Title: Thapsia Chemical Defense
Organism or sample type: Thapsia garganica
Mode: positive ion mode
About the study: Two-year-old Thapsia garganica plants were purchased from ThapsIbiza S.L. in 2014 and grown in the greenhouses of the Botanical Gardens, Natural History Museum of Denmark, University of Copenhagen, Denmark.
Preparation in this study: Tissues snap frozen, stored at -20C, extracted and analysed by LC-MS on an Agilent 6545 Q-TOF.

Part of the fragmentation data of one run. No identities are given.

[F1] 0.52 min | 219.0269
(44.0493,53%)
(98.9758,63%)
(99.0037,5%)
(136.8850,21%)
(137.0717,7%)
(170.1655,4%)
(187.0692,74%)
(187.1115,10%)
(187.1340,4%)
(219.0268,100%)

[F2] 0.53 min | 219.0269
(84.9939,86%)
(85.0254,4%)
(85.0424,4%)
(110.9919,100%)
(111.0173,11%)
(111.0503,6%)
(113.0475,5%)

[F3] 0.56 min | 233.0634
(40.9599,37%)
(73.0845,89%)
(74.0585,66%)
(125.0219,100%)
(125.0830,2%)

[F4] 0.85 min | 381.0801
(71.0130,100%)
(98.9751,45%)
(111.0431,49%)
(115.0230,89%)
(119.0842,91%)
(121.0999,34%)
(164.1087,88%)
(177.0450,45%)
(220.1355,39%)
(270.0042,71%)

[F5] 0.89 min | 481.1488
(105.0710,41%)
(132.0341,100%)
(149.0013,78%)
(158.9920,100%)
(164.0169,58%)
(181.0352,38%)
(213.0563,94%)
(234.0673,52%)
(256.0262,43%)
(302.0363,39%)

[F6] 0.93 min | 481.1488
(107.0184,53%)
(140.9870,55%)
(191.0427,54%)
(227.0887,100%)
(249.9234,21%)
(285.7264,15%)
(308.8905,21%)
(321.0259,27%)
(332.0416,54%)
(388.2010,14%)

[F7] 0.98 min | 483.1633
(91.0545,27%)
(112.0371,36%)
(112.9904,32%)
(138.9535,43%)
(147.0296,46%)
(155.0796,54%)
(186.2209,100%)
(214.9690,43%)
(254.0645,23%)
(457.4994,22%)

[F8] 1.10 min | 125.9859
(40.9692,100%)
(40.9948,3%)
(41.0364,3%)
(44.0110,12%)
(69.0332,26%)
(69.0551,3%)

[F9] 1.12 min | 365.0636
(89.0392,6%)
(100.0477,8%)
(143.0022,6%)
(167.9506,6%)
(179.9869,5%)
(185.0419,47%)
(186.0639,6%)
(201.0039,9%)
(203.0522,100%)
(212.1056,7%)

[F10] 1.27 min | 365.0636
(125.9756,7%)
(141.9717,7%)
(147.0422,8%)
(166.0510,7%)
(185.0405,33%)
(203.0524,100%)
(218.0042,4%)
(233.0857,4%)
(245.0425,4%)
(347.1024,5%)

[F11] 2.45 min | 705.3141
(504.2129,12%)
(552.2327,11%)
(553.2419,12%)
(554.2489,54%)
(591.2274,4%)
(641.2592,100%)
(642.2610,6%)
(673.2504,5%)
(673.2837,14%)
(705.3104,9%)

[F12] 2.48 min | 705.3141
(504.2111,10%)
(552.2345,15%)
(553.2415,15%)
(554.2496,54%)
(598.2543,4%)
(623.2486,4%)
(641.2597,100%)
(673.2857,17%)
(687.2701,4%)
(705.3095,19%)

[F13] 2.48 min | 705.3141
(503.2055,27%)
(504.2112,100%)
(531.2001,26%)
(538.2188,68%)
(539.2250,26%)
(552.2301,31%)
(553.2421,39%)
(563.2284,26%)
(591.2234,41%)
(641.2573,85%)

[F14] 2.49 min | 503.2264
(83.0098,63%)
(111.0040,10%)
(111.0412,90%)
(142.0780,6%)
(157.1008,80%)
(179.0834,47%)
(180.0852,6%)
(249.0881,100%)
(327.1548,7%)
(355.1503,14%)

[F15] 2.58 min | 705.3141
(504.2158,3%)
(553.2419,4%)
(554.2495,29%)
(555.2532,2%)
(641.2604,19%)
(673.2853,10%)
(674.2935,2%)
(687.2650,2%)
(687.2900,1%)
(705.3127,100%)

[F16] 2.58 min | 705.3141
(253.1332,12%)
(488.1810,25%)
(494.2284,11%)
(504.2134,100%)
(522.2211,11%)
(538.2190,33%)
(539.2269,10%)
(553.2428,13%)
(554.2494,18%)
(641.2602,15%)

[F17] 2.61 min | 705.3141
(460.1877,9%)
(467.2102,9%)
(476.2171,12%)
(488.1806,22%)
(504.2128,100%)
(536.2405,10%)
(538.2170,31%)
(553.2432,14%)
(554.2503,28%)
(641.2623,23%)

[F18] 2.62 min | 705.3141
(257.1888,4%)
(504.2122,26%)
(552.2324,7%)
(553.2422,15%)
(554.2495,100%)
(555.2516,7%)
(623.2499,7%)
(641.2595,61%)
(673.2875,9%)
(705.3058,16%)

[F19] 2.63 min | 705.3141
(460.1848,9%)
(476.2141,13%)
(488.1819,22%)
(504.2119,100%)
(507.2017,11%)
(538.2172,33%)
(539.2238,11%)
(553.2417,17%)
(554.2488,11%)
(641.2598,15%)

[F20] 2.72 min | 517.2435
(83.0100,31%)
(111.0050,9%)
(111.0411,83%)
(157.1008,58%)
(179.0829,53%)
(249.0882,100%)
(267.0988,9%)
(267.1342,4%)
(327.1563,14%)
(355.1515,10%)

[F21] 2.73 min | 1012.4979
(111.0412,19%)
(179.0826,15%)
(249.0885,22%)
(267.0991,11%)
(327.1561,100%)
(328.1602,49%)
(355.1511,20%)
(356.1544,13%)
(517.2407,78%)
(518.2441,82%)

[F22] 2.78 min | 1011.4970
(111.0412,17%)
(179.0834,12%)
(249.0889,20%)
(267.0997,10%)
(267.1357,9%)
(327.1575,100%)
(355.1520,25%)
(415.1736,9%)
(517.2418,95%)
(518.2443,5%)

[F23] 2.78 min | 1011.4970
(83.0102,40%)
(111.0051,8%)
(111.0415,99%)
(157.1017,36%)
(179.0833,79%)
(249.0889,100%)
(267.0997,17%)
(267.1353,11%)
(327.1570,61%)
(355.1524,12%)

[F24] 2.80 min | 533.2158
(98.9836,5%)
(157.1014,17%)
(265.0626,28%)
(283.0736,21%)
(283.1064,18%)
(297.1150,11%)
(343.1303,100%)
(371.1229,12%)
(431.1477,10%)
(533.2161,66%)

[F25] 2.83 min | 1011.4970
(83.0098,45%)
(111.0046,12%)
(111.0415,100%)
(157.1011,41%)
(179.0825,67%)
(239.1051,8%)
(249.0886,98%)
(267.0998,20%)
(327.1567,55%)
(355.1507,15%)

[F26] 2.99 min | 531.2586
(83.0096,9%)
(125.0571,42%)
(157.1014,7%)
(179.0831,25%)
(249.0885,41%)
(267.0985,15%)
(281.1506,12%)
(341.1721,100%)
(369.1675,15%)
(531.2556,13%)

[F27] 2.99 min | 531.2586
(83.0100,27%)
(111.0047,10%)
(125.0572,100%)
(157.1008,47%)
(179.0825,34%)
(249.0884,82%)
(267.0990,9%)
(281.1516,4%)
(341.1715,13%)
(369.1670,9%)

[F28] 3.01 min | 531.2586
(83.0100,24%)
(111.0048,6%)
(125.0572,100%)
(157.1013,42%)
(179.0830,34%)
(249.0887,94%)
(267.0993,8%)
(281.1513,6%)
(341.1723,13%)
(369.1672,9%)

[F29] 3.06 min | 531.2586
(83.0101,11%)
(125.0573,47%)
(157.1003,7%)
(179.0829,24%)
(249.0887,40%)
(267.0989,13%)
(281.1513,10%)
(341.1724,100%)
(369.1680,10%)
(531.2564,16%)

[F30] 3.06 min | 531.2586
(83.0101,24%)
(111.0051,12%)
(125.0575,100%)
(157.1007,42%)
(179.0827,41%)
(249.0886,96%)
(250.0919,6%)
(267.0996,12%)
(341.1718,16%)
(369.1666,7%)

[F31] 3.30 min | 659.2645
(253.1322,59%)
(270.2782,72%)
(315.1328,46%)
(390.1806,66%)
(404.1954,85%)
(523.2286,51%)
(553.2090,65%)
(555.2582,61%)
(581.2015,100%)
(581.2338,52%)

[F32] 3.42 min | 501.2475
(251.1042,100%)
(252.1083,3%)
(339.1569,18%)
(399.1781,12%)

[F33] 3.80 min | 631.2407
(265.1326,23%)
(412.2238,19%)
(444.2274,18%)
(454.2161,22%)
(456.2163,18%)
(471.2384,100%)
(481.2230,20%)
(497.2177,23%)
(499.2323,25%)
(531.2578,18%)

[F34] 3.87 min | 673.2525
(95.0488,4%)
(138.0551,26%)
(166.0497,23%)
(360.1708,36%)
(388.1655,100%)
(416.1603,78%)
(418.1768,30%)
(444.1555,100%)
(445.1597,6%)
(476.1820,41%)

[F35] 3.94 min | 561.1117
(74.0491,70%)
(112.9990,100%)
(158.0602,40%)
(284.0484,44%)
(285.0407,35%)
(344.0128,52%)
(438.1808,94%)
(520.2823,45%)
(543.0970,53%)
(561.1133,48%)

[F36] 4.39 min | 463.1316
(73.0464,15%)
(149.0446,18%)
(207.0323,25%)
(223.0637,79%)
(266.9992,16%)
(281.0514,100%)
(282.0522,4%)
(297.0830,5%)
(341.0184,7%)
(355.0709,22%)

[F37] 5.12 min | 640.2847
(465.2275,4%)
(466.2310,17%)
(480.2480,6%)
(481.2545,7%)
(504.2469,12%)
(522.2573,9%)
(548.2361,4%)
(565.2438,9%)
(566.2474,100%)
(567.2509,4%)

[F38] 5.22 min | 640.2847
(466.2310,14%)
(481.2540,8%)
(504.2456,12%)
(522.2577,10%)
(533.2169,6%)
(538.2527,14%)
(565.2437,8%)
(566.2477,100%)
(567.2510,6%)
(640.2829,7%)

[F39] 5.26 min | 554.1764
(73.0462,9%)
(207.0312,5%)
(223.0631,45%)
(266.9989,11%)
(281.0515,20%)
(297.0821,6%)
(341.0172,4%)
(355.0702,100%)
(356.0706,7%)
(371.1015,43%)

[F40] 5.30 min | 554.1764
(73.0461,8%)
(207.0321,6%)
(223.0633,45%)
(266.9985,15%)
(281.0504,24%)
(297.0826,6%)
(341.0174,6%)
(355.0696,100%)
(356.0712,7%)
(371.1005,39%)

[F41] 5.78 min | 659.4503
(89.0589,5%)
(134.9835,5%)
(247.1230,5%)
(349.1973,12%)
(361.1985,4%)
(405.2294,12%)
(517.3459,4%)
(531.3655,9%)
(561.3753,4%)
(659.4482,100%)

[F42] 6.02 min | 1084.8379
(307.2267,13%)
(309.2427,7%)
(335.2573,6%)
(338.3438,6%)
(567.4416,8%)
(585.4538,100%)
(586.4548,4%)
(729.4929,7%)
(922.7901,5%)
(1084.8419,14%)

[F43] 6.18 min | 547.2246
(223.0635,94%)
(233.1386,37%)
(297.0829,17%)
(307.1588,100%)
(323.0990,7%)
(355.0717,45%)
(371.1014,55%)
(372.1042,9%)
(381.1782,53%)
(455.1971,11%)

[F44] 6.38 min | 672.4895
(45.0323,5%)
(120.0894,5%)
(335.2188,23%)
(336.2228,13%)
(337.2741,6%)
(338.2797,6%)
(391.2427,5%)
(392.2508,6%)
(558.3881,5%)
(672.4922,100%)

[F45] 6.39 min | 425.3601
(57.0305,9%)
(57.0677,7%)
(425.3643,100%)

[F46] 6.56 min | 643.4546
(95.0853,21%)
(309.8753,8%)
(313.2765,12%)
(331.1885,100%)
(335.1838,16%)
(365.2310,16%)
(379.2498,21%)
(460.2271,25%)
(545.2564,10%)
(643.4486,44%)

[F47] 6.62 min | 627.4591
(85.0990,8%)
(311.2583,20%)
(317.2058,6%)
(319.1505,16%)
(489.3607,6%)
(542.1148,6%)
(554.2641,6%)
(557.3755,4%)
(623.9824,5%)
(627.4600,100%)

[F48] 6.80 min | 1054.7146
(60.0437,13%)
(102.0913,51%)
(291.1932,11%)
(307.2168,8%)
(435.8510,8%)
(436.2376,7%)
(597.4130,10%)
(954.5654,7%)
(1031.6412,7%)
(1054.7192,100%)

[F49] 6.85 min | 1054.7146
(102.0908,75%)
(351.1802,4%)
(453.2104,11%)
(502.3575,5%)
(597.4113,5%)
(615.4161,7%)
(616.4969,4%)
(702.9460,7%)
(1037.6906,15%)
(1054.7218,100%)

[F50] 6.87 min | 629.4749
(48.0037,18%)
(187.1494,82%)
(299.1970,22%)
(317.2063,70%)
(319.2207,39%)
(333.2448,26%)
(351.2111,88%)
(373.2339,44%)
(374.2416,100%)
(375.2086,21%)

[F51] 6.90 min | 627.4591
(59.0604,62%)
(60.0444,22%)
(531.1052,5%)
(627.4628,100%)

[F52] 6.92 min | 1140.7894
(60.0434,49%)
(60.0824,2%)
(101.0678,5%)
(102.0911,40%)
(102.1205,2%)
(501.7702,1%)
(594.4919,1%)
(1050.7720,4%)
(1140.7871,100%)

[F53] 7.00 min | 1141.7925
(60.0440,17%)
(60.0582,2%)
(102.0903,56%)
(103.0066,3%)
(103.0935,16%)
(340.9233,2%)
(484.3904,1%)
(507.2653,2%)
(986.6591,2%)
(1141.7968,100%)

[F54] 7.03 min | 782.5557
(60.0437,46%)
(60.0741,2%)
(102.0673,7%)
(102.0909,100%)
(102.1297,4%)
(102.8479,4%)
(782.5566,56%)

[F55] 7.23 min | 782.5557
(60.0451,27%)
(102.0913,100%)
(677.5279,13%)
(782.5581,39%)

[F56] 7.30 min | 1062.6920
(891.5487,19%)
(934.6145,17%)
(936.5828,19%)
(974.6400,14%)
(975.6165,22%)
(977.1648,17%)
(977.2230,14%)
(1016.6579,75%)
(1044.6837,29%)
(1062.6902,100%)

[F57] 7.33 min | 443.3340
(425.6158,65%)
(443.3320,100%)

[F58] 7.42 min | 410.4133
(186.2206,93%)
(186.9726,11%)
(187.2241,100%)
(187.9492,2%)
(187.9860,4%)
(188.2291,22%)

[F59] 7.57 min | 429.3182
(371.7430,4%)
(429.3198,100%)

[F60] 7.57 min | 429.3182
(429.3218,100%)
(429.3782,3%)
